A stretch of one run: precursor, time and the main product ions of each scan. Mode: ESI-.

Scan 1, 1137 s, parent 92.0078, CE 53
strong (>30%): 81.1144 68.3394 64.2210 53.6596

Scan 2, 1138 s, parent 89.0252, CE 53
strong (>30%): 89.0251
weak (<5%): 79.1723 71.0140 70.0579 58.1990

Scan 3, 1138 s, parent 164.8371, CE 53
strong (>30%): 164.8375 96.9612 91.9908 78.9595

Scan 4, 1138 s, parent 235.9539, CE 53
strong (>30%): 61.9883

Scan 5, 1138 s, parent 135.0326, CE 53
strong (>30%): 135.0331 92.0263 89.0253
medium (5-30%): 115.8927 91.9920 86.0894 83.9390 66.0098 65.0146 57.0841

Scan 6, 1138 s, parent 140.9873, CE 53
strong (>30%): 135.7886 120.4653 91.9919 67.5104 62.5614 61.3643 58.8249 51.7445

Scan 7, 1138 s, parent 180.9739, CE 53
strong (>30%): 131.5711 112.6738 107.7941 92.9208 68.4686 59.4885
medium (5-30%): 61.3033 56.2616

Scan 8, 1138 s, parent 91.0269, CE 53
strong (>30%): 75.5420 69.0143 67.9371 61.7893

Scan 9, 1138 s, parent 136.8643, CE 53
strong (>30%): 136.8645 93.0356 91.9917
medium (5-30%): 63.0765

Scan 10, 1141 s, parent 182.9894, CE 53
strong (>30%): 68.9959
medium (5-30%): 112.9872

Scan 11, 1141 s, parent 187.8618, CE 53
strong (>30%): 159.8801 141.8695 61.9884
medium (5-30%): 187.8626

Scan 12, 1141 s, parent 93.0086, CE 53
strong (>30%): 65.0151 61.4242 52.3143

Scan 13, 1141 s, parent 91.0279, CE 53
strong (>30%): 70.2098 53.7234 52.8223

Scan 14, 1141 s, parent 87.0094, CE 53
strong (>30%): 87.0096 82.5938 68.8524 66.7337

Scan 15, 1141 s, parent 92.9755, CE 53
strong (>30%): 61.9449 59.0247

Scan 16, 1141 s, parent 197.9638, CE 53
strong (>30%): 61.9884
medium (5-30%): 104.7736 75.6222 68.9959

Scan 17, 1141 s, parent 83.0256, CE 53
strong (>30%): 83.0254
medium (5-30%): 52.8387

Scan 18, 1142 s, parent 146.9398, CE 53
strong (>30%): 61.9884

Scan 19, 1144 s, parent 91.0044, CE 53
strong (>30%): 88.9390 80.3834 63.4892 61.5060 51.2936

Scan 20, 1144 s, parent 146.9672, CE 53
strong (>30%): 61.9883

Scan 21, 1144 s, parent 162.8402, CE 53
strong (>30%): 162.8405
medium (5-30%): 91.9890 61.9886
weak (<5%): 82.1070 54.9059

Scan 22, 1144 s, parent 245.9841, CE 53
strong (>30%): 61.9883

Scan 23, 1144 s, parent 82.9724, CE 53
strong (>30%): 70.5716 65.2518 63.4313

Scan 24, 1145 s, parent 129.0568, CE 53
strong (>30%): 84.9436
medium (5-30%): 112.9168 93.0743 86.7429 64.4845 60.2227

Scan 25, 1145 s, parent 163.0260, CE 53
strong (>30%): 61.9883
medium (5-30%): 98.5485 91.9905 85.5349 71.4618 63.3340

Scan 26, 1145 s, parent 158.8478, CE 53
strong (>30%): 151.0656 120.9508 91.9924 61.9884

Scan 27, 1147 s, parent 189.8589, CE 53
strong (>30%): 161.8773 143.8665 61.9883
weak (<5%): 189.8591

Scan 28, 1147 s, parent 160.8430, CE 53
strong (>30%): 160.8434
medium (5-30%): 101.2696 91.9915 80.0293 72.6172 50.5432

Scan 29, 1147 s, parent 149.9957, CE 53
strong (>30%): 91.9933 86.9589 86.0798 79.1309 76.1964 65.1590 63.6710 52.8574

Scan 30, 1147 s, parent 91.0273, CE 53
strong (>30%): 73.0810 61.3709 59.3270 58.4284 58.2485

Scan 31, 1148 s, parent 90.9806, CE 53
strong (>30%): 84.1347 80.9176 55.8490 51.8696 50.0894

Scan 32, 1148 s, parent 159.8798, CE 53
strong (>30%): 141.8697 61.9883
medium (5-30%): 159.8803 144.8095 133.5226 111.2184 54.2928

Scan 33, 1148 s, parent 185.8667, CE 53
strong (>30%): 139.8745 61.9883
medium (5-30%): 117.9579 91.9908 83.9493 57.9757 52.9444

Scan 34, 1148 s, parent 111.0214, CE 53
strong (>30%): 111.0214 84.7186 78.9593 78.3844 63.7516 57.4029

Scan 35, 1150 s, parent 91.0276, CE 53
strong (>30%): 65.4688 52.7828

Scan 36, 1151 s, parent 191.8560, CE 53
strong (>30%): 145.8635 61.9884
medium (5-30%): 163.8749 116.0779 91.9914 68.0764

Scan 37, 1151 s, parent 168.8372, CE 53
strong (>30%): 168.8379 83.0143 74.8889 54.0707

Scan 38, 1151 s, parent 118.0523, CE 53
strong (>30%): 111.3012 99.6606 90.9370 86.7205 77.2396 74.0250

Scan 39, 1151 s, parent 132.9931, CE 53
strong (>30%): 115.0050 68.9958
medium (5-30%): 102.9382 91.9913 71.0140

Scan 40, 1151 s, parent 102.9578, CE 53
strong (>30%): 93.1217 91.9921 85.5044 61.9882 56.8763

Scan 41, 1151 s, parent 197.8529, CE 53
strong (>30%): 61.9884
medium (5-30%): 68.9960

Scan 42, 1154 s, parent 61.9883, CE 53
strong (>30%): 61.9884

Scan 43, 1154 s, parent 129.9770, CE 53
strong (>30%): 61.9883

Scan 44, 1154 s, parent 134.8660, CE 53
strong (>30%): 134.8667 92.0262
medium (5-30%): 91.9920 89.0252 74.0414 66.0100 65.0145 64.8828

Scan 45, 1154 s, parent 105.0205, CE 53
strong (>30%): 59.0138
medium (5-30%): 91.9890 58.8810 56.7677 54.1632 53.7354 51.2584 50.6730

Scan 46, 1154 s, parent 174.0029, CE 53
strong (>30%): 61.9884
medium (5-30%): 160.9039 116.8947 91.9927 89.0253

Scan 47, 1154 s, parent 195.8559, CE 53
strong (>30%): 61.9883
weak (<5%): 163.8254 120.1297 55.9078

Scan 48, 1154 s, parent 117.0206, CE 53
strong (>30%): 73.0296
medium (5-30%): 117.0209 99.9266 91.9915 72.9937

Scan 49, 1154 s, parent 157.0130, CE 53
strong (>30%): 89.0252
medium (5-30%): 120.3111 75.9006 52.0017 50.6238

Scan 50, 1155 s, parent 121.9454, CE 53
strong (>30%): 61.9885
medium (5-30%): 94.0308 73.8401 69.7572 63.4570 56.7818 54.6450

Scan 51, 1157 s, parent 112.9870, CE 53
strong (>30%): 68.9959

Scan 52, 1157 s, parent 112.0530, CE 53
strong (>30%): 112.0529
medium (5-30%): 95.4993 94.7477 87.4915 87.0105 69.3618 63.8138 50.6444

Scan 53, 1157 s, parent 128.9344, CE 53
strong (>30%): 84.9438
medium (5-30%): 112.6397 74.1213 67.5858 63.0016 55.3244 54.8975 54.8022 53.3618

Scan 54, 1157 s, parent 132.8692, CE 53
strong (>30%): 132.8695 68.9959
medium (5-30%): 115.0051 91.9927 85.9721 71.0142 62.8921

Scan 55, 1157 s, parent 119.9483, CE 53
strong (>30%): 61.9883
medium (5-30%): 91.9925
weak (<5%): 112.8950 91.9874

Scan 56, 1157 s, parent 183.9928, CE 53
strong (>30%): 69.9993 68.9959
medium (5-30%): 157.0168 113.9903 83.0967 57.9755 52.9202

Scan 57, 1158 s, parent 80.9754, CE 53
strong (>30%): 65.4681 58.3934 55.5280

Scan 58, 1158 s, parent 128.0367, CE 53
strong (>30%): 128.0371 59.7130
medium (5-30%): 66.7366

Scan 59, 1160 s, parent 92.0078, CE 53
strong (>30%): 68.9034 68.5189 65.2844 59.5606 52.4452

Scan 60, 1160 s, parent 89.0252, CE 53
strong (>30%): 89.0251
weak (<5%): 87.0091 84.8763 71.0141

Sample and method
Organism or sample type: Mus musculus
MS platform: Thermo Q Exactive Orbitrap
Preparation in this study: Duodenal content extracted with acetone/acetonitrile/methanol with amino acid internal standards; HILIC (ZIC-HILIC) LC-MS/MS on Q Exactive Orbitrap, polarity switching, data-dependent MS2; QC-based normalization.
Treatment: intracerebroventricular leptin
Material: duodenum intestinal content
Dose: 3 µg per mouse
Time: 4 h after injection
Sample: sample source: Intestinal content
Project: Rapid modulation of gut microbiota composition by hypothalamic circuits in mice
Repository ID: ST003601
